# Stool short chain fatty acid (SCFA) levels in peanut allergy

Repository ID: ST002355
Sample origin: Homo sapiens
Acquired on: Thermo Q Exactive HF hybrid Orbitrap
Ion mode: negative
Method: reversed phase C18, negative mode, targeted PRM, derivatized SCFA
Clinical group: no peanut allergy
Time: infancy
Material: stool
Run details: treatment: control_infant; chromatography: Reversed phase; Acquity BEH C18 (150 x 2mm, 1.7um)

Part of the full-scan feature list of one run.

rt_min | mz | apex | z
9.35 | 167.836 | 1.4e5 | -
9.35 | 169.833 | 1.1e5 | -
9.35 | 207.836 | 1.0e5 | -
9.35 | 205.839 | 1.0e5 | -
9.38 | 377.086 | 7.9e4 | 1
9.38 | 469.227 | 3.2e4 | 1
9.39 | 331.080 | 6.1e5 | 1
9.39 | 367.057 | 7.4e4 | 1
9.39 | 394.076 | 5.5e4 | 1
9.40 | 209.833 | 3.4e4 | -
9.44 | 427.101 | 9.9e4 | 1
9.44 | 171.831 | 4.1e4 | -
9.44 | 257.819 | 3.4e4 | -
9.44 | 255.822 | 3.1e4 | -
9.47 | 239.202 | 6.4e4 | -
9.48 | 297.128 | 9.9e4 | 1
9.49 | 326.989 | 9.5e4 | -
9.49 | 255.026 | 7.2e4 | -
9.49 | 289.012 | 5.0e4 | -
9.49 | 343.044 | 4.3e4 | -
9.50 | 479.254 | 8.2e5 | 1
9.50 | 384.046 | 2.3e5 | -
9.50 | 452.033 | 1.5e5 | 1
9.50 | 341.048 | 1.2e5 | -
9.50 | 274.094 | 4.3e4 | -
9.50 | 365.985 | 3.2e4 | -
9.50 | 239.123 | 9.4e7 | 1
9.50 | 275.100 | 7.9e6 | 1
9.50 | 285.129 | 1.8e6 | 1
9.50 | 302.119 | 1.5e6 | 1
9.50 | 240.120 | 9.2e5 | 1
9.50 | 238.117 | 4.3e5 | -
9.50 | 336.014 | 3.7e5 | 1
9.50 | 307.111 | 2.5e5 | 1
9.50 | 337.022 | 1.1e5 | -
9.50 | 337.091 | 6.7e4 | -
9.50 | 339.020 | 6.5e4 | -
9.50 | 383.015 | 6.3e4 | -
9.50 | 346.043 | 5.7e4 | -
9.50 | 337.100 | 5.6e4 | -
9.50 | 363.988 | 5.2e4 | -
9.50 | 205.009 | 5.1e4 | -
9.50 | 349.013 | 4.4e4 | -
9.50 | 353.116 | 2.0e5 | 1
9.50 | 357.059 | 1.9e5 | 1
9.50 | 276.097 | 7.3e4 | -
9.50 | 340.009 | 6.5e4 | -
9.50 | 329.155 | 6.2e4 | -
9.50 | 374.017 | 5.1e4 | -
9.50 | 376.014 | 3.1e4 | -
9.51 | 223.128 | 4.1e4 | -
9.51 | 481.141 | 3.8e4 | -
9.51 | 385.049 | 3.2e4 | -
9.52 | 358.995 | 1.0e5 | -
9.52 | 354.984 | 3.3e4 | -
9.52 | 236.104 | 2.5e5 | 1
9.52 | 278.991 | 5.7e4 | -
9.52 | 336.993 | 4.1e4 | -
9.55 | 178.815 | 3.4e4 | -
9.56 | 256.073 | 1.2e5 | 1
9.57 | 232.985 | 4.1e4 | -
9.59 | 171.831 | 3.9e4 | -
9.61 | 279.008 | 1.2e5 | -
9.61 | 252.924 | 5.2e4 | -
9.61 | 171.831 | 4.3e4 | -
9.62 | 250.927 | 8.2e4 | -
9.64 | 171.831 | 3.8e4 | -
9.68 | 171.831 | 4.2e4 | -
9.69 | 307.023 | 5.3e4 | -
9.70 | 171.831 | 3.9e4 | -
9.71 | 453.287 | 6.8e4 | 1
9.72 | 248.997 | 3.7e4 | -
9.73 | 171.831 | 3.9e4 | -
9.73 | 192.041 | 1.0e5 | 1
9.76 | 171.831 | 3.8e4 | -
9.77 | 222.052 | 9.6e4 | 1
9.78 | 171.831 | 3.6e4 | -
9.78 | 308.053 | 6.0e4 | -
9.81 | 171.980 | 2.9e5 | 1
9.83 | 246.981 | 1.5e5 | -
9.85 | 306.065 | 8.0e4 | 1
9.85 | 333.085 | 5.5e4 | 1
9.86 | 270.089 | 1.4e6 | 1
9.88 | 171.831 | 3.8e4 | -
9.93 | 171.831 | 4.0e4 | -
9.96 | 229.145 | 4.0e4 | -
9.98 | 171.831 | 4.5e4 | -
10.00 | 322.998 | 3.4e4 | -
10.02 | 190.948 | 5.0e4 | -
10.03 | 210.096 | 4.4e4 | -
10.06 | 171.831 | 3.5e4 | -
10.06 | 188.951 | 8.4e4 | -
10.07 | 340.824 | 4.5e4 | -
10.07 | 280.983 | 3.3e4 | -
10.07 | 351.124 | 6.4e4 | 1
10.08 | 264.992 | 5.1e5 | 1
10.08 | 305.119 | 8.0e4 | 1
10.08 | 164.046 | 3.3e6 | 1
10.08 | 200.023 | 4.1e5 | 1
10.08 | 210.052 | 4.0e5 | 1
10.08 | 227.042 | 3.1e4 | -
10.09 | 165.043 | 3.1e4 | -
10.10 | 260.997 | 3.7e4 | -
10.11 | 344.979 | 4.9e4 | -
10.11 | 325.013 | 1.2e5 | -
10.12 | 238.995 | 1.0e5 | 1
10.14 | 171.831 | 4.2e4 | -
10.16 | 171.831 | 3.9e4 | -
10.17 | 310.998 | 2.3e5 | -
10.19 | 171.831 | 3.7e4 | -
10.20 | 206.057 | 1.6e5 | 1
10.24 | 171.831 | 4.1e4 | -
10.26 | 216.966 | 1.9e6 | 1
10.27 | 305.082 | 6.2e4 | 1
10.28 | 296.998 | 2.3e5 | 1
10.34 | 376.986 | 5.5e4 | -
10.35 | 262.913 | 7.5e4 | -
10.35 | 171.831 | 4.1e4 | -
10.35 | 355.004 | 3.9e4 | -
10.39 | 171.831 | 4.4e4 | -
10.40 | 420.168 | 1.2e5 | 1
10.41 | 329.234 | 4.2e4 | -
10.41 | 235.098 | 3.7e4 | -
10.44 | 334.121 | 3.1e4 | -
10.47 | 171.831 | 4.3e4 | -
10.48 | 471.243 | 2.7e5 | 1
10.51 | 281.003 | 4.3e4 | -
10.51 | 171.831 | 4.4e4 | -
10.52 | 278.987 | 5.0e4 | -
10.57 | 171.831 | 4.2e4 | -
10.58 | 351.124 | 5.1e4 | 1
10.60 | 227.129 | 4.1e4 | -
10.61 | 315.058 | 4.5e4 | -
10.61 | 171.831 | 4.4e4 | -
10.61 | 297.047 | 4.1e4 | -
10.62 | 471.243 | 1.1e5 | 1
10.63 | 329.234 | 4.0e4 | -
10.64 | 166.050 | 6.4e4 | -
10.67 | 251.093 | 1.9e5 | 1
10.68 | 171.831 | 3.5e4 | -
10.68 | 207.102 | 7.3e4 | 1
10.70 | 397.101 | 7.3e4 | 1
10.70 | 171.831 | 4.1e4 | -
10.72 | 422.184 | 6.6e4 | 1
10.73 | 250.120 | 9.4e4 | 1
10.77 | 199.076 | 1.2e5 | 1
10.77 | 216.966 | 1.4e5 | 1
10.78 | 240.991 | 1.4e5 | 1
10.78 | 482.205 | 5.1e4 | 1
10.78 | 305.007 | 4.7e4 | -
10.78 | 243.006 | 4.7e4 | -
10.82 | 171.831 | 8.5e4 | -
10.82 | 236.068 | 7.0e4 | -
10.84 | 193.087 | 2.9e5 | 1
10.91 | 243.160 | 1.3e5 | 1
10.94 | 171.831 | 4.1e4 | -
10.95 | 206.057 | 4.8e5 | 1
